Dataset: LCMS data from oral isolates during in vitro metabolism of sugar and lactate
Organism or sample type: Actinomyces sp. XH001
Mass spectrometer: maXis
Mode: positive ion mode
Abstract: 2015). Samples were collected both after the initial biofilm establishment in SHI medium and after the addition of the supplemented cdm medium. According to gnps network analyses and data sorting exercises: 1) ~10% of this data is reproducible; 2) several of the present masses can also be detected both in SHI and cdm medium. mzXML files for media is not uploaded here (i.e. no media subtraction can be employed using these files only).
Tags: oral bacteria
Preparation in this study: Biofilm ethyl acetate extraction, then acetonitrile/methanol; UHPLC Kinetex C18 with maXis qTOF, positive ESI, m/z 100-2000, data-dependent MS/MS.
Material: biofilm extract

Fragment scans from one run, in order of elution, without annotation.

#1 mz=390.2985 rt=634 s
390.296 (1.00)
371.224 (0.10)
370.756 (0.09)
370.331 (0.11)
370.262 (0.10)
369.220 (0.09)
365.141 (0.10)
361.272 (0.10)
348.217 (0.10)
323.192 (0.11)
310.213 (0.10)
267.076 (0.09)
249.258 (0.09)
228.970 (0.09)
172.952 (0.11)
172.112 (0.10)
168.005 (0.10)
167.049 (0.09)

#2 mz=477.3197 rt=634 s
477.317 (1.00)
475.322 (0.25)
452.741 (0.17)
431.167 (0.17)
397.939 (0.11)
377.168 (0.19)
369.175 (0.15)
355.909 (0.12)
329.199 (0.14)
327.227 (0.14)
258.280 (0.14)
202.986 (0.10)
175.121 (0.11)
173.075 (0.18)
143.028 (0.13)
140.144 (0.11)
132.988 (0.12)
112.045 (0.15)

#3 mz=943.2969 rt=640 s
793.701 (0.08)
749.513 (0.08)
649.409 (0.09)
644.008 (0.18)
642.439 (0.14)
641.093 (0.08)
623.528 (0.08)
550.938 (0.08)
544.668 (0.12)
504.951 (0.09)
441.213 (0.10)
344.221 (0.10)
326.219 (0.08)
323.273 (0.19)
322.271 (1.00)
322.006 (0.10)
308.019 (0.08)
233.144 (0.08)

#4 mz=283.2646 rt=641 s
283.266 (1.00)
247.245 (0.11)
243.175 (0.18)
225.155 (0.17)
214.900 (0.12)
211.150 (0.11)
199.137 (0.14)
187.110 (0.15)
184.136 (0.15)
184.117 (0.17)
181.105 (0.19)
175.114 (0.29)
173.128 (0.14)
169.093 (0.10)
154.169 (0.16)
149.135 (0.19)
146.103 (0.14)
135.076 (0.17)

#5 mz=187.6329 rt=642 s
186.110 (0.31)
181.947 (0.38)
177.948 (0.42)
171.130 (0.27)
160.096 (0.27)
154.164 (0.30)
150.128 (0.36)
149.122 (0.35)
145.932 (0.25)
134.095 (0.37)
130.064 (0.32)
116.953 (0.22)
116.004 (0.34)
109.101 (0.31)
106.906 (0.22)
100.006 (0.54)
98.958 (0.33)
97.994 (1.00)

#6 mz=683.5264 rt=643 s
683.524 (1.00)
638.518 (0.19)
637.518 (0.16)
619.534 (0.09)
402.256 (0.08)
386.242 (0.24)
385.321 (0.11)
384.240 (0.64)
383.254 (0.12)
374.250 (0.10)
357.253 (0.12)
356.244 (0.61)
340.237 (0.12)
339.242 (0.20)
338.237 (0.64)
326.236 (0.16)
322.269 (0.16)
308.228 (0.14)

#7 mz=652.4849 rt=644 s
652.483 (1.00)
650.487 (0.16)
626.466 (0.10)
597.469 (0.14)
579.455 (0.11)
372.226 (0.20)
354.209 (0.17)
352.199 (0.14)
335.187 (0.10)
324.194 (0.10)
322.269 (0.28)
254.085 (0.12)
214.040 (0.10)
189.991 (0.10)
172.981 (0.15)
159.965 (0.14)
144.980 (0.10)
142.945 (0.11)

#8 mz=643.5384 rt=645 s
643.538 (0.18)
630.535 (0.09)
626.530 (0.10)
624.532 (0.63)
623.531 (1.00)
386.172 (0.09)
348.292 (0.10)
347.263 (0.12)
347.221 (0.10)
345.741 (0.09)
345.242 (0.22)
345.202 (0.10)
345.102 (0.09)
343.219 (0.26)
341.253 (0.10)
322.271 (0.32)
283.196 (0.13)
282.279 (0.17)

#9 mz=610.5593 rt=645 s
608.036 (0.12)
606.364 (0.12)
551.466 (0.14)
462.418 (0.35)
461.923 (0.12)
461.417 (1.00)
460.910 (0.73)
358.290 (0.12)
341.208 (0.13)
322.273 (0.54)
321.281 (0.15)
320.278 (0.34)
315.226 (0.78)
313.210 (0.23)
311.250 (0.18)
309.194 (0.13)
308.159 (0.13)
293.227 (0.16)

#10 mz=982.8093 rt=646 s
685.531 (0.15)
685.212 (0.08)
684.527 (0.69)
683.605 (0.11)
683.520 (0.90)
638.555 (0.13)
637.523 (0.12)
619.510 (0.13)
610.162 (0.10)
440.924 (0.08)
402.247 (0.19)
387.243 (0.09)
385.244 (0.17)
384.241 (1.00)
356.248 (0.21)
338.236 (0.28)
322.281 (0.08)
264.956 (0.08)

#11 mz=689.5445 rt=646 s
667.342 (0.07)
580.615 (0.08)
488.394 (0.08)
475.189 (0.07)
439.130 (0.09)
393.245 (0.07)
390.257 (0.18)
389.265 (0.09)
386.219 (0.08)
383.235 (0.09)
379.164 (0.07)
356.258 (0.09)
342.230 (0.07)
338.238 (0.10)
324.278 (0.09)
323.274 (0.37)
322.269 (1.00)
299.101 (0.07)

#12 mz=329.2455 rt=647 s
329.243 (0.45)
327.226 (1.00)
320.778 (0.08)
320.278 (0.13)
315.234 (0.07)
292.277 (0.06)
292.093 (0.06)
287.317 (0.05)
286.311 (0.23)
250.226 (0.09)
243.103 (0.06)
231.906 (0.06)
215.189 (0.05)
185.166 (0.05)
183.178 (0.09)
179.184 (0.06)
142.094 (0.05)
133.064 (0.05)

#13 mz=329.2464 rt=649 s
329.245 (1.00)
327.228 (0.79)
317.141 (0.09)
286.306 (0.16)
284.309 (0.08)
283.277 (0.07)
269.226 (0.08)
264.923 (0.09)
257.075 (0.10)
233.938 (0.08)
229.024 (0.09)
217.126 (0.07)
215.186 (0.10)
204.984 (0.08)
172.118 (0.09)
156.144 (0.09)
135.122 (0.09)
95.083 (0.07)

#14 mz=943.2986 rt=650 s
854.739 (0.06)
726.278 (0.07)
723.861 (0.07)
644.014 (0.30)
605.070 (0.07)
520.202 (0.07)
491.866 (0.07)
463.364 (0.06)
332.184 (0.08)
328.235 (0.06)
327.235 (0.07)
326.855 (0.06)
324.059 (0.06)
323.272 (0.42)
322.774 (0.08)
322.270 (1.00)
293.906 (0.08)
270.986 (0.07)

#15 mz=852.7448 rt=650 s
849.337 (0.11)
805.857 (0.12)
775.799 (0.11)
761.673 (0.11)
648.780 (0.13)
643.993 (0.13)
582.857 (0.13)
576.814 (0.15)
555.454 (0.12)
553.458 (0.51)
550.825 (0.12)
514.404 (0.11)
495.186 (0.11)
417.182 (0.13)
343.856 (0.12)
323.270 (0.29)
322.268 (1.00)
299.180 (0.14)

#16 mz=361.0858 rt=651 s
361.087 (0.23)
344.251 (0.14)
343.218 (0.12)
342.241 (0.17)
334.117 (0.12)
331.702 (0.14)
331.231 (0.12)
323.300 (0.11)
322.276 (0.37)
316.133 (0.13)
313.220 (0.13)
309.309 (0.12)
296.224 (0.11)
262.222 (0.12)
213.171 (0.15)
172.115 (1.00)
118.049 (0.13)
116.054 (0.27)

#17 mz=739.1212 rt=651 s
739.115 (0.70)
666.885 (0.05)
622.023 (0.05)
514.300 (0.05)
441.293 (0.08)
421.032 (0.09)
419.032 (0.07)
413.038 (0.05)
404.017 (0.09)
403.020 (0.29)
402.024 (0.24)
401.025 (0.45)
334.954 (0.06)
324.177 (0.05)
322.274 (0.06)
173.116 (0.21)
172.115 (1.00)
116.052 (0.45)

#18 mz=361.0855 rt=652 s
361.080 (0.35)
358.946 (0.08)
358.354 (0.08)
355.215 (0.08)
329.300 (0.08)
322.267 (0.17)
313.203 (0.09)
312.091 (0.08)
301.214 (0.09)
294.964 (0.10)
220.107 (0.10)
219.865 (0.09)
194.117 (0.08)
190.891 (0.08)
172.115 (1.00)
170.096 (0.09)
116.052 (0.16)
91.051 (0.10)

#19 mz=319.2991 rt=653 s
296.227 (0.62)
293.896 (0.62)
286.215 (0.54)
274.922 (0.63)
255.215 (0.75)
248.165 (0.75)
243.205 (0.49)
241.152 (0.69)
237.838 (0.67)
217.167 (0.79)
196.969 (0.52)
179.102 (0.51)
176.063 (0.70)
174.106 (0.81)
155.082 (1.00)
135.116 (0.74)
119.087 (0.98)
116.051 (0.51)

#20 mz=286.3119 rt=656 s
286.310 (1.00)
284.322 (0.05)
280.697 (0.05)
268.287 (0.07)
231.173 (0.04)
224.045 (0.05)
217.164 (0.05)
215.180 (0.07)
214.163 (0.05)
213.159 (0.07)
199.154 (0.05)
178.128 (0.05)
149.091 (0.05)
143.088 (0.05)
143.068 (0.05)
129.074 (0.05)
107.081 (0.04)
91.059 (0.05)

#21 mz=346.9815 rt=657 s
346.979 (0.21)
345.238 (0.07)
323.157 (0.10)
314.938 (0.07)
303.220 (0.08)
287.317 (0.10)
269.233 (0.09)
237.019 (0.08)
214.926 (0.09)
211.960 (0.09)
205.092 (0.10)
193.934 (0.08)
181.986 (0.22)
179.993 (1.00)
172.111 (0.07)
150.128 (0.08)
136.020 (0.29)
104.049 (0.08)

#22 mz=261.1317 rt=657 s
261.131 (1.00)
259.279 (0.06)
259.167 (0.06)
258.283 (0.10)
222.193 (0.08)
211.029 (0.10)
203.133 (0.08)
199.002 (0.10)
192.912 (0.11)
180.931 (0.06)
176.969 (0.12)
172.117 (0.15)
153.024 (0.11)
134.946 (0.05)

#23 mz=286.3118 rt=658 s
286.311 (1.00)
272.949 (0.07)
269.224 (0.10)
241.202 (0.06)
234.124 (0.06)
230.191 (0.06)
227.181 (0.12)
177.165 (0.06)
176.903 (0.06)
171.116 (0.08)
169.101 (0.06)
151.120 (0.05)
147.113 (0.05)
147.086 (0.06)
136.967 (0.06)
133.098 (0.05)
119.084 (0.07)
98.978 (0.06)

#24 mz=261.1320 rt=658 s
261.130 (1.00)
259.288 (0.09)
259.170 (0.19)
246.100 (0.09)
245.000 (0.10)
229.150 (0.15)
222.185 (0.14)
222.146 (0.17)
203.140 (0.13)
197.126 (0.14)
178.993 (0.05)
177.091 (0.12)
173.128 (0.10)
170.961 (0.11)
116.053 (0.15)

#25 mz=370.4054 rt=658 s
370.405 (1.00)
368.377 (0.10)
368.249 (0.11)
360.010 (0.10)
350.013 (0.11)
348.002 (0.10)
346.277 (0.10)
331.236 (0.10)
329.243 (0.16)
328.224 (0.15)
327.232 (0.19)
325.127 (0.11)
267.974 (0.13)
262.890 (0.10)
192.945 (0.10)
185.039 (0.11)
120.978 (0.10)
119.007 (0.10)

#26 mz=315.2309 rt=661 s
315.229 (1.00)
299.986 (0.06)
296.258 (0.06)
275.215 (0.05)
274.190 (0.09)
272.972 (0.06)
267.202 (0.06)
265.763 (0.11)
243.106 (0.05)
234.931 (0.07)
233.874 (0.09)
230.889 (0.05)
220.988 (0.06)
190.032 (0.05)
177.157 (0.08)
171.073 (0.06)
149.060 (0.06)
145.037 (0.07)

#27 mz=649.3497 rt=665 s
453.236 (0.04)
348.102 (0.07)
347.105 (0.15)
346.109 (0.24)
345.106 (1.00)
331.245 (0.05)
330.245 (0.04)
329.243 (0.14)
328.228 (0.07)
327.228 (0.17)
325.267 (0.07)
325.214 (0.05)
264.260 (0.04)
257.880 (0.04)
165.159 (0.04)
158.140 (0.04)
156.136 (0.24)
135.001 (0.04)

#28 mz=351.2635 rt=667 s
351.262 (1.00)
349.265 (0.08)
349.177 (0.15)
349.101 (0.11)
336.306 (0.10)
335.295 (0.11)
331.948 (0.08)
311.961 (0.08)
311.188 (0.08)
310.231 (0.10)
309.218 (0.19)
289.284 (0.09)
285.172 (0.14)
271.933 (0.08)
267.092 (0.10)
236.958 (0.08)
215.122 (0.10)
184.073 (0.10)

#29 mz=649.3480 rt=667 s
646.025 (0.04)
566.242 (0.05)
510.700 (0.04)
380.844 (0.04)
363.116 (0.05)
349.105 (0.04)
348.402 (0.04)
348.104 (0.06)
348.066 (0.04)
347.102 (0.09)
346.109 (0.23)
345.107 (1.00)
330.255 (0.05)
329.246 (0.18)
328.223 (0.07)
327.228 (0.15)
157.140 (0.06)
156.136 (0.17)

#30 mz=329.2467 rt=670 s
329.244 (1.00)
327.228 (0.60)
326.309 (0.14)
320.932 (0.13)
317.175 (0.13)
313.252 (0.11)
310.276 (0.12)
307.956 (0.12)
286.304 (0.23)
286.276 (0.12)
269.246 (0.13)
269.106 (0.11)
267.118 (0.11)
215.172 (0.12)
194.935 (0.14)
183.966 (0.11)
134.092 (0.13)
112.991 (0.13)

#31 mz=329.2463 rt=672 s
329.244 (1.00)
327.306 (0.11)
327.229 (0.23)
310.237 (0.14)
305.725 (0.17)
289.074 (0.11)
286.314 (0.19)
279.894 (0.11)
271.235 (0.13)
269.223 (0.10)
255.206 (0.10)
247.036 (0.11)
243.208 (0.14)
213.040 (0.11)
201.161 (0.13)
149.062 (0.11)
129.985 (0.11)
121.105 (0.12)

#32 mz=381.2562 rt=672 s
381.253 (1.00)
371.185 (0.11)
369.810 (0.16)
369.018 (0.12)
343.217 (0.10)
342.175 (0.11)
341.193 (0.11)
332.169 (0.11)
326.165 (0.12)
323.183 (0.13)
271.186 (0.11)
269.242 (0.11)
246.875 (0.12)
214.040 (0.10)
189.138 (0.10)
169.067 (0.11)
113.976 (0.11)
107.089 (0.11)

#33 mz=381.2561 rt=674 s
381.251 (1.00)
379.291 (0.21)
347.938 (0.14)
347.181 (0.18)
339.187 (0.16)
338.979 (0.13)
332.939 (0.16)
323.196 (0.14)
321.184 (0.14)
306.215 (0.15)
240.108 (0.13)
229.221 (0.14)
172.114 (0.31)
158.103 (0.16)
136.018 (0.14)
116.054 (0.14)
115.961 (0.13)
107.050 (0.14)

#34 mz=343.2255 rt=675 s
343.222 (1.00)
341.256 (0.06)
334.884 (0.05)
331.118 (0.05)
315.892 (0.05)
312.685 (0.06)
304.260 (0.12)
303.179 (0.05)
277.077 (0.05)
273.179 (0.10)
229.198 (0.05)
201.124 (0.05)
187.067 (0.05)
173.115 (0.06)
167.989 (0.05)
163.074 (0.06)
119.085 (0.05)
97.106 (0.05)

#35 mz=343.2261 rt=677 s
343.225 (1.00)
341.281 (0.05)
341.207 (0.07)
305.266 (0.05)
304.262 (0.12)
303.221 (0.06)
303.165 (0.06)
280.990 (0.05)
227.983 (0.06)
211.153 (0.05)
204.178 (0.05)
176.128 (0.05)
176.010 (0.06)
166.012 (0.05)
163.075 (0.11)
157.088 (0.05)
116.053 (0.06)
107.044 (0.06)

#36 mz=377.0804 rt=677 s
377.078 (1.00)
375.306 (0.08)
374.305 (0.03)
369.229 (0.02)
344.114 (0.03)
339.221 (0.02)
338.000 (0.02)
335.205 (0.03)
316.066 (0.02)
305.217 (0.03)
301.138 (0.02)
298.096 (0.03)
296.189 (0.02)
173.993 (0.02)
172.123 (0.05)
156.137 (0.03)
148.948 (0.02)
120.986 (0.02)

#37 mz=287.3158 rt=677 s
287.312 (1.00)
285.179 (0.17)
271.241 (0.31)
269.228 (0.19)
269.190 (0.19)
249.110 (0.17)
244.231 (0.19)
220.955 (0.20)
213.157 (0.17)
194.155 (0.19)
183.112 (0.17)
176.097 (0.27)
174.135 (0.18)
171.117 (0.33)
167.139 (0.18)
161.097 (0.59)
157.101 (0.34)
119.086 (0.20)

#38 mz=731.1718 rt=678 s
379.074 (0.14)
378.080 (0.19)
377.078 (1.00)
374.304 (0.03)
156.138 (0.04)

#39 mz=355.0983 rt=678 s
353.316 (0.03)
352.316 (0.05)
336.295 (0.08)
335.291 (0.05)
331.302 (0.05)
318.181 (0.04)
314.013 (0.03)
287.238 (0.03)
261.234 (0.04)
260.071 (0.03)
252.242 (0.03)
228.085 (0.03)
199.966 (0.04)
192.147 (0.04)
173.130 (0.03)
158.142 (0.04)
157.142 (0.13)
156.138 (1.00)

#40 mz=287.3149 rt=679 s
287.312 (1.00)
285.218 (0.46)
269.224 (0.40)
259.243 (0.55)
229.192 (0.46)
226.141 (0.32)
221.041 (0.30)
217.158 (0.36)
213.162 (0.31)
163.035 (0.29)
160.925 (0.30)
149.094 (0.33)
147.112 (0.35)
131.087 (0.31)
123.084 (0.31)
122.066 (0.29)
119.085 (0.31)
107.048 (0.32)

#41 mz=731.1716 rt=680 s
589.549 (0.03)
379.074 (0.16)
378.080 (0.16)
377.078 (1.00)
156.137 (0.04)

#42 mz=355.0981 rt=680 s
355.096 (0.40)
344.683 (0.08)
342.282 (0.06)
329.740 (0.08)
314.225 (0.06)
313.308 (0.07)
310.314 (0.06)
293.957 (0.07)
279.138 (0.06)
266.214 (0.08)
173.136 (0.06)
167.987 (0.07)
164.143 (0.07)
163.129 (0.08)
162.908 (0.07)
158.138 (0.07)
157.140 (0.16)
156.138 (1.00)

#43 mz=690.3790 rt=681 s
526.257 (0.04)
442.819 (0.05)
382.855 (0.04)
379.341 (0.04)
379.188 (0.04)
379.074 (0.16)
378.083 (0.15)
377.077 (1.00)
376.874 (0.04)
353.937 (0.04)
314.313 (0.04)
304.005 (0.04)
298.956 (0.04)
288.151 (0.04)
214.912 (0.04)
184.068 (0.04)
156.139 (0.09)
151.022 (0.05)

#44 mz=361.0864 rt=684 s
358.904 (0.04)
351.216 (0.04)
343.221 (0.04)
331.249 (0.04)
317.142 (0.03)
255.257 (0.04)
254.249 (0.09)
215.139 (0.04)
195.135 (0.04)
188.149 (0.03)
183.062 (0.03)
178.056 (0.04)
174.112 (0.06)
173.119 (0.12)
172.115 (1.00)
171.790 (0.03)
159.002 (0.04)
116.052 (0.28)

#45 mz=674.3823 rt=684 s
672.469 (0.05)
517.713 (0.06)
503.851 (0.07)
362.086 (0.07)
361.083 (0.25)
339.192 (0.05)
339.097 (0.10)
337.100 (0.09)
336.288 (0.08)
333.953 (0.06)
308.172 (0.06)
266.065 (0.05)
212.132 (0.06)
184.070 (0.07)
173.115 (0.25)
172.114 (1.00)
139.142 (0.06)
116.053 (0.10)

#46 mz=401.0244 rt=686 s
399.381 (0.09)
399.345 (0.11)
395.204 (0.09)
368.003 (0.14)
363.074 (0.16)
362.088 (0.24)
361.083 (0.94)
347.998 (0.10)
335.978 (0.10)
332.677 (0.08)
316.944 (0.08)
311.297 (0.08)
310.311 (0.07)
247.169 (0.08)
184.074 (0.08)
172.115 (1.00)
161.092 (0.09)
116.052 (0.21)

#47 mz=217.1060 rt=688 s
217.104 (1.00)
204.113 (0.08)
198.177 (0.05)
172.126 (0.09)
164.086 (0.08)
159.093 (0.06)
155.975 (0.07)
131.038 (0.05)
120.025 (0.08)
105.070 (0.08)
102.021 (0.10)

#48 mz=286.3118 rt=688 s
286.309 (1.00)
284.296 (0.07)
270.223 (0.06)
269.221 (0.14)
231.172 (0.06)
230.207 (0.06)
226.255 (0.06)
201.958 (0.07)
165.028 (0.06)
163.112 (0.06)
159.121 (0.07)
147.112 (0.17)
146.074 (0.06)
135.080 (0.11)
131.085 (0.06)
121.100 (0.06)
105.067 (0.12)
91.053 (0.11)

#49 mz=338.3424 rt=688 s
338.341 (0.06)
336.288 (0.03)
323.221 (0.03)
322.318 (0.03)
321.311 (0.03)
315.235 (0.03)
313.104 (0.03)
229.111 (0.05)
221.230 (0.03)
179.182 (0.04)
174.109 (0.13)
173.116 (0.08)
172.962 (0.04)
172.115 (1.00)
171.913 (0.05)
169.056 (0.03)
116.053 (0.20)
107.096 (0.04)

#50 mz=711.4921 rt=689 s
711.482 (0.06)
709.486 (0.04)
643.998 (0.06)
566.256 (0.04)
414.260 (0.04)
378.341 (0.04)
377.057 (0.20)
375.106 (0.06)
369.237 (0.10)
368.243 (0.17)
367.237 (1.00)
174.931 (0.04)
174.111 (0.04)
173.116 (0.05)
172.112 (0.06)
157.143 (0.04)
135.001 (0.04)
116.054 (0.08)

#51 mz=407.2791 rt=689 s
407.277 (1.00)
405.370 (0.12)
405.279 (0.18)
387.899 (0.15)
385.289 (0.12)
368.241 (0.59)
367.239 (0.94)
365.156 (0.12)
364.259 (0.14)
339.177 (0.13)
328.318 (0.14)
255.075 (0.13)
184.073 (0.16)
167.989 (0.17)
156.142 (0.15)
155.149 (0.15)
142.015 (0.16)
116.049 (0.27)

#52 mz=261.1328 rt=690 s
261.132 (1.00)
259.281 (0.07)
259.202 (0.07)
259.109 (0.06)
258.053 (0.04)
247.153 (0.07)
216.118 (0.08)
203.173 (0.10)
182.022 (0.04)
173.044 (0.09)
148.953 (0.07)
129.063 (0.09)
115.963 (0.08)

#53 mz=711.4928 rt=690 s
709.139 (0.34)
697.956 (0.14)
620.282 (0.14)
512.956 (0.13)
403.020 (0.16)
402.034 (0.15)
380.107 (0.14)
377.048 (0.27)
372.156 (0.15)
369.235 (0.13)
368.242 (0.23)
367.240 (1.00)
244.987 (0.17)
237.123 (0.13)
172.114 (0.28)
142.023 (0.15)
139.050 (0.17)
116.052 (0.17)

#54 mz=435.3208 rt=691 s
435.319 (1.00)
433.368 (0.07)
433.266 (0.07)
433.233 (0.08)
419.241 (0.06)
412.124 (0.06)
366.191 (0.07)
351.940 (0.07)
346.225 (0.06)
282.281 (0.12)
279.980 (0.07)
279.867 (0.06)
259.170 (0.06)
227.944 (0.07)
225.149 (0.07)
167.997 (0.06)
150.131 (0.06)
116.053 (0.07)

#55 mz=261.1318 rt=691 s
261.132 (1.00)
259.278 (0.06)
259.211 (0.07)
253.904 (0.06)
246.122 (0.05)
245.900 (0.07)
241.109 (0.05)
241.007 (0.06)
238.947 (0.07)
228.130 (0.09)
223.096 (0.04)
218.939 (0.07)
203.143 (0.12)
196.121 (0.05)
183.933 (0.06)
176.945 (0.08)
131.083 (0.08)
98.974 (0.07)

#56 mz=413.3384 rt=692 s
413.336 (0.12)
411.345 (0.07)
400.200 (0.08)
389.256 (0.10)
381.244 (0.09)
376.316 (0.29)
343.974 (0.08)
323.217 (0.09)
283.282 (0.13)
282.277 (1.00)
275.047 (0.09)
264.927 (0.08)
243.007 (0.08)
210.023 (0.12)
184.071 (0.09)
161.016 (0.08)
158.078 (0.08)
130.161 (0.08)

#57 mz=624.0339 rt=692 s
622.030 (1.00)
558.016 (0.05)
540.006 (0.20)
477.988 (0.06)
475.990 (0.08)
455.988 (0.05)
393.969 (0.07)
331.954 (0.04)
269.935 (0.03)

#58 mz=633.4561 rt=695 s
633.453 (1.00)
631.164 (0.09)
610.841 (0.08)
420.902 (0.08)
346.104 (0.07)
334.270 (0.07)
330.239 (0.08)
327.224 (0.13)
326.273 (0.10)
313.203 (0.07)
301.076 (0.07)
300.942 (0.07)
289.247 (0.08)
278.175 (0.10)
265.247 (0.07)
158.962 (0.08)
136.009 (0.07)
135.006 (0.09)

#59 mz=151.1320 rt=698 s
151.130 (0.16)
136.107 (0.10)
135.104 (1.00)
134.097 (0.31)
120.081 (0.09)

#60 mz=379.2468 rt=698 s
379.244 (1.00)
377.229 (0.27)
369.022 (0.13)
358.007 (0.10)
357.104 (0.12)
355.207 (0.10)
339.228 (0.14)
331.210 (0.15)
322.282 (0.13)
322.262 (0.10)
321.152 (0.10)
313.200 (0.10)
311.188 (0.12)
310.142 (0.11)
290.904 (0.11)
195.060 (0.10)
167.992 (0.12)
117.978 (0.10)

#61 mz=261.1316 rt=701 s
261.131 (1.00)
259.206 (0.26)
259.112 (0.08)
258.276 (0.06)
245.121 (0.07)
244.949 (0.06)
230.091 (0.07)
223.099 (0.09)
222.181 (0.17)
217.097 (0.09)
216.162 (0.11)
203.145 (0.05)
187.930 (0.07)
186.110 (0.06)
172.087 (0.05)
135.115 (0.13)
135.008 (0.08)
131.090 (0.07)

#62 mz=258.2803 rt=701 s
258.278 (1.00)
225.767 (0.14)
225.200 (0.14)
223.182 (0.32)
218.154 (0.24)
201.155 (0.13)
198.135 (0.35)
197.016 (0.13)
193.161 (0.26)
186.077 (0.35)
148.089 (0.21)
145.082 (0.16)
137.130 (0.26)
131.106 (0.23)
121.061 (0.31)
119.089 (0.35)

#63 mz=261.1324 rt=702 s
261.131 (1.00)
259.282 (0.11)
259.237 (0.14)
259.208 (0.56)
243.205 (0.10)
241.194 (0.12)
235.062 (0.06)
222.116 (0.07)
221.082 (0.09)
211.008 (0.08)
203.142 (0.09)
178.910 (0.06)
173.094 (0.11)
172.111 (0.08)
141.983 (0.12)
121.098 (0.08)
121.070 (0.13)
95.087 (0.09)

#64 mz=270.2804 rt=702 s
270.278 (1.00)
228.235 (0.11)
215.177 (0.10)
214.216 (0.22)
211.143 (0.11)
203.182 (0.14)
197.139 (0.12)
188.152 (0.11)
177.165 (0.22)
161.134 (0.12)
159.115 (0.10)
158.964 (0.14)
157.101 (0.14)
156.097 (0.11)
145.099 (0.41)
135.005 (0.17)
131.081 (0.10)
91.055 (0.13)

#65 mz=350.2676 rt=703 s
348.254 (0.08)
335.296 (0.08)
334.153 (0.08)
329.245 (0.09)
327.229 (0.37)
325.217 (0.07)
324.718 (0.09)
323.704 (0.08)
319.297 (0.07)
311.234 (0.07)
310.220 (0.26)
309.218 (1.00)
307.261 (0.07)
292.260 (0.09)
285.953 (0.07)
282.279 (0.08)
232.919 (0.08)
217.913 (0.07)

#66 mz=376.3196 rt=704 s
376.317 (1.00)
374.304 (0.14)
338.203 (0.11)
334.892 (0.13)
328.033 (0.15)
294.076 (0.12)
269.220 (0.11)
265.124 (0.13)
262.019 (0.13)
237.163 (0.14)
184.071 (0.13)
172.108 (0.11)
170.067 (0.11)
158.932 (0.15)
155.042 (0.12)
149.004 (0.13)
105.068 (0.15)
105.034 (0.13)

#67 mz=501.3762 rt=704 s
501.374 (1.00)
499.318 (0.08)
494.075 (0.07)
484.234 (0.07)
460.160 (0.07)
444.303 (0.09)
439.208 (0.09)
437.920 (0.10)
435.309 (0.08)
380.945 (0.07)
349.064 (0.07)
341.855 (0.07)
329.209 (0.08)
315.192 (0.07)
312.344 (0.07)
309.218 (0.13)
300.193 (0.08)
187.148 (0.08)

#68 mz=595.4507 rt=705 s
595.453 (0.04)
592.477 (0.04)
579.519 (0.04)
573.359 (0.04)
558.009 (0.04)
357.209 (0.04)
354.334 (0.03)
350.158 (0.04)
328.230 (0.07)
327.229 (0.29)
311.225 (0.05)
310.221 (0.25)
309.281 (0.05)
309.219 (1.00)
308.214 (0.03)

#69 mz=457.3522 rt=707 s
457.349 (1.00)
455.334 (0.10)
455.239 (0.12)
445.260 (0.13)
425.138 (0.11)
419.286 (0.11)
415.148 (0.09)
415.047 (0.11)
414.142 (0.09)
412.294 (0.14)
396.138 (0.09)
362.074 (0.09)
346.392 (0.09)
332.943 (0.09)
262.129 (0.09)
173.085 (0.10)
171.068 (0.13)
167.989 (0.10)

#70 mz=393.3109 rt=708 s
393.308 (1.00)
360.421 (0.02)
360.010 (0.02)
358.000 (0.02)
349.005 (0.03)
338.756 (0.02)
331.985 (0.02)
290.887 (0.02)
282.275 (0.06)
249.072 (0.03)
227.220 (0.03)
226.926 (0.02)
226.215 (0.17)
217.064 (0.02)
200.110 (0.02)
191.180 (0.02)
184.906 (0.02)
154.122 (0.02)

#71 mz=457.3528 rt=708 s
457.351 (1.00)
455.304 (0.12)
445.823 (0.11)
433.219 (0.13)
428.234 (0.11)
426.317 (0.15)
412.213 (0.13)
393.319 (0.11)
387.252 (0.11)
359.243 (0.11)
323.275 (0.16)
316.724 (0.10)
310.300 (0.11)
289.142 (0.14)
211.029 (0.13)
206.900 (0.11)
172.116 (0.11)
135.001 (0.11)

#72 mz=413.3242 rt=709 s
413.323 (1.00)
411.384 (0.17)
411.236 (0.15)
392.179 (0.13)
376.310 (0.14)
373.274 (0.13)
373.199 (0.14)
352.762 (0.15)
348.908 (0.15)
327.842 (0.18)
325.845 (0.14)
306.056 (0.14)
270.007 (0.13)
243.056 (0.14)
230.257 (0.15)
202.065 (0.15)
195.077 (0.14)
149.135 (0.15)

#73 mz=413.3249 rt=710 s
413.322 (1.00)
411.375 (0.20)
411.254 (0.18)
411.042 (0.12)
395.417 (0.11)
371.132 (0.10)
370.239 (0.11)
355.155 (0.11)
349.209 (0.10)
334.266 (0.10)
323.214 (0.09)
303.810 (0.10)
284.081 (0.10)
271.238 (0.10)
203.040 (0.10)
179.139 (0.15)
125.001 (0.11)
95.035 (0.09)

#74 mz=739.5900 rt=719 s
739.588 (0.77)
695.593 (0.13)
694.574 (0.13)
693.590 (0.25)
430.281 (0.15)
415.266 (0.16)
414.263 (0.21)
413.270 (0.22)
412.272 (0.90)
411.286 (0.15)
409.260 (0.25)
408.263 (0.15)
385.278 (0.21)
384.277 (0.67)
366.266 (1.00)
354.272 (0.30)
350.306 (0.29)
328.311 (0.22)
